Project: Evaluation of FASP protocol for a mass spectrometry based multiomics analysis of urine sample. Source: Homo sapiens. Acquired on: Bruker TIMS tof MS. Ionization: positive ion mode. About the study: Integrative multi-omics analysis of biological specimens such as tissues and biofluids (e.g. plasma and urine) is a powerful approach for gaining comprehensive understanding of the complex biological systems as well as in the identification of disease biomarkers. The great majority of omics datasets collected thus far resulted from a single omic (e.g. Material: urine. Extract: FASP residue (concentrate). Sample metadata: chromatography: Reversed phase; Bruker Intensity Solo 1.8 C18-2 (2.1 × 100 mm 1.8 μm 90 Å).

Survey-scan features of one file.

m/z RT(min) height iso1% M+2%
282.142 5.51 7.4e3 - -
314.157 5.51 5.7e3 22 -
169.048 5.51 4.8e3 - -
298.094 5.51 3.2e3 - -
285.134 5.51 3.0e3 - -
517.182 5.51 2.6e3 47 -
306.163 5.51 2.3e3 - -
389.152 5.52 5.6e3 21 -
367.060 5.52 5.4e3 17 -
692.365 5.52 4.3e3 57 -
339.090 5.52 3.3e3 - -
745.955 5.52 2.4e3 - -
745.754 5.52 2.3e3 - -
362.105 5.52 2.2e3 - -
621.798 5.52 2.1e3 - -
703.318 5.53 4.8e3 64 -
393.202 5.53 3.2e3 - -
821.392 5.53 2.4e3 74 -
621.631 5.53 2.3e3 68 -
198.074 5.54 7.8e3 - -
234.095 5.54 7.7e3 - -
318.163 5.54 5.6e3 18 -
215.137 5.54 5.0e3 - -
703.569 5.54 4.4e3 - -
286.137 5.54 4.1e3 - -
493.225 5.54 3.2e3 45 -
319.133 5.54 2.3e3 - -
216.085 5.55 6.3e3 18 -
437.151 5.55 5.7e3 21 -
746.190 5.55 4.6e3 34 27
224.126 5.55 4.0e3 - -
245.061 5.55 4.0e3 - -
272.122 5.55 3.2e3 - -
283.073 5.55 2.5e3 - -
186.090 5.55 2.3e3 - -
267.095 5.55 2.2e3 - -
55.017 5.55 2.2e3 - -
361.114 5.55 2.1e3 - -
376.168 5.56 9.1e3 25 -
256.076 5.56 8.6e3 - -
213.096 5.56 6.3e3 - -
261.121 5.56 5.0e3 20 -
170.079 5.56 4.9e3 - -
711.098 5.56 3.3e3 - -
248.112 5.56 3.1e3 - -
203.116 5.56 2.9e3 - -
711.347 5.56 2.9e3 - -
171.047 5.56 2.3e3 - -
362.120 5.56 2.2e3 - -
185.101 5.57 9.5e3 12 -
243.132 5.57 4.6e3 - -
310.173 5.57 4.0e3 29 -
163.060 5.57 3.8e3 - -
150.076 5.57 3.3e3 - -
235.078 5.57 3.1e3 - -
440.151 5.57 2.7e3 27 -
292.152 5.57 2.6e3 - -
230.046 5.57 2.6e3 - -
434.141 5.57 2.3e3 - -
347.094 5.57 2.2e3 - -
361.169 5.58 6.4e3 - -
315.188 5.58 5.5e3 18 -
42.034 5.58 4.3e3 - -
69.044 5.58 3.2e3 - -
269.148 5.58 3.0e3 - -
244.152 5.58 2.3e3 - -
67.029 5.59 7.3e3 - -
459.103 5.59 4.6e3 25 -
110.070 5.59 4.1e3 - -
285.125 5.59 3.6e3 - -
82.065 5.59 3.1e3 - -
437.206 5.59 3.1e3 - -
84.044 5.59 2.9e3 - -
283.163 5.59 2.3e3 - -
1077.727 5.59 2.2e3 87 -
710.846 5.59 2.2e3 - -
231.168 5.60 9.8e3 19 -
469.733 5.60 4.8e3 45 -
124.038 5.60 4.4e3 - -
152.069 5.60 3.8e3 - -
671.787 5.60 3.7e3 58 -
83.060 5.60 3.6e3 - -
671.536 5.60 3.5e3 88 -
290.157 5.60 3.2e3 - -
817.393 5.60 3.1e3 51 -
177.101 5.60 3.1e3 - -
1077.977 5.60 2.8e3 - -
304.095 5.60 2.7e3 - -
757.093 5.60 2.5e3 - -
251.137 5.60 2.2e3 - -
53.013 5.60 2.1e3 - -
368.226 5.61 7.6e3 23 -
84.080 5.61 6.4e3 - -
72.080 5.61 5.1e3 - -
412.154 5.61 4.2e3 30 -
370.110 5.61 3.7e3 25 -
132.079 5.61 2.2e3 - -
1073.728 5.61 2.2e3 154 -
192.100 5.62 8.0e3 - -
314.089 5.62 5.5e3 25 -
165.137 5.62 5.5e3 - -
551.230 5.62 5.0e3 37 -
756.341 5.62 3.9e3 130 -
152.033 5.62 3.0e3 - -
94.064 5.62 2.9e3 - -
1073.979 5.62 2.6e3 - -
423.194 5.62 2.6e3 - -
117.056 5.62 2.1e3 - -
120.080 5.62 2.1e3 - -
129.065 5.62 6.5e3 - -
756.592 5.62 5.7e3 - -
259.199 5.62 5.5e3 20 -
535.235 5.62 4.0e3 42 -
156.075 5.62 3.8e3 - -
107.048 5.62 3.7e3 - -
158.095 5.62 3.6e3 - -
236.090 5.62 3.3e3 - -
212.090 5.62 3.2e3 - -
195.111 5.62 3.1e3 - -
206.042 5.62 2.9e3 - -
241.116 5.62 2.6e3 - -
228.111 5.62 2.4e3 - -
496.146 5.62 2.3e3 - -
883.904 5.62 2.1e3 78 -
229.153 5.63 1.1e4 18 -
263.100 5.63 7.2e3 - -
208.131 5.63 5.2e3 - -
147.075 5.63 4.7e3 - -
176.105 5.63 4.5e3 - -
459.168 5.63 4.3e3 35 -
527.230 5.63 3.9e3 32 -
235.105 5.63 2.8e3 - -
526.100 5.63 2.3e3 - -
373.096 5.64 4.4e3 22 -
226.087 5.64 3.2e3 - -
330.163 5.64 3.1e3 - -
295.125 5.64 2.9e3 - -
328.136 5.64 2.7e3 - -
243.169 5.64 2.5e3 - -
398.127 5.64 2.3e3 - -
229.116 5.65 9.6e3 17 -
348.173 5.65 6.8e3 20 -
1153.529 5.65 5.4e3 205 -
579.769 5.65 4.9e3 69 -
273.142 5.65 2.4e3 - -
290.193 5.65 2.4e3 - -
169.059 5.65 2.2e3 - -
340.147 5.65 2.2e3 - -
258.660 5.65 2.1e3 - -
865.649 5.66 9.9e3 78 -
865.398 5.66 5.6e3 169 -
315.152 5.66 5.3e3 - -
344.142 5.66 4.4e3 28 -
299.157 5.66 4.2e3 - -
406.156 5.66 2.9e3 34 -
723.593 5.66 2.5e3 55 -
869.647 5.66 2.2e3 95 -
132.101 5.67 6.6e3 - -
292.119 5.67 5.7e3 - -
226.117 5.67 3.2e3 - -
210.074 5.67 2.4e3 - -
504.215 5.67 2.3e3 - -
540.116 5.68 9.7e3 26 13
311.158 5.68 5.7e3 20 -
381.076 5.68 2.8e3 35 -
326.156 5.68 2.6e3 - -
230.010 5.68 2.6e3 - -
368.151 5.68 2.5e3 - -
70.028 5.69 5.2e3 - -
376.121 5.69 4.7e3 24 -
294.099 5.69 4.6e3 - -
356.094 5.69 4.4e3 31 -
359.093 5.69 4.0e3 - -
272.122 5.69 3.3e3 - -
551.203 5.69 2.8e3 - -
68.049 5.69 2.7e3 - -
231.059 5.69 2.4e3 - -
605.214 5.69 2.2e3 - -
270.078 5.69 2.2e3 - -
422.140 5.69 2.1e3 - -
125.106 5.70 9.7e3 10 -
250.109 5.70 6.6e3 - -
98.059 5.70 4.8e3 - -
409.168 5.70 4.3e3 26 -
183.064 5.70 4.2e3 - -
334.158 5.70 4.0e3 23 -
233.082 5.70 3.2e3 - -
328.069 5.70 2.6e3 28 -
813.395 5.70 2.4e3 - -
380.131 5.70 2.1e3 35 -
209.126 5.71 9.7e3 - -
651.282 5.71 6.5e3 83 -
143.117 5.71 4.3e3 - -
69.033 5.71 3.7e3 - -
856.888 5.71 3.5e3 - -
438.180 5.71 3.4e3 - -
127.093 5.71 3.2e3 - -
288.131 5.71 2.5e3 - -
60.044 5.71 2.3e3 - -
457.154 5.72 4.1e3 46 -
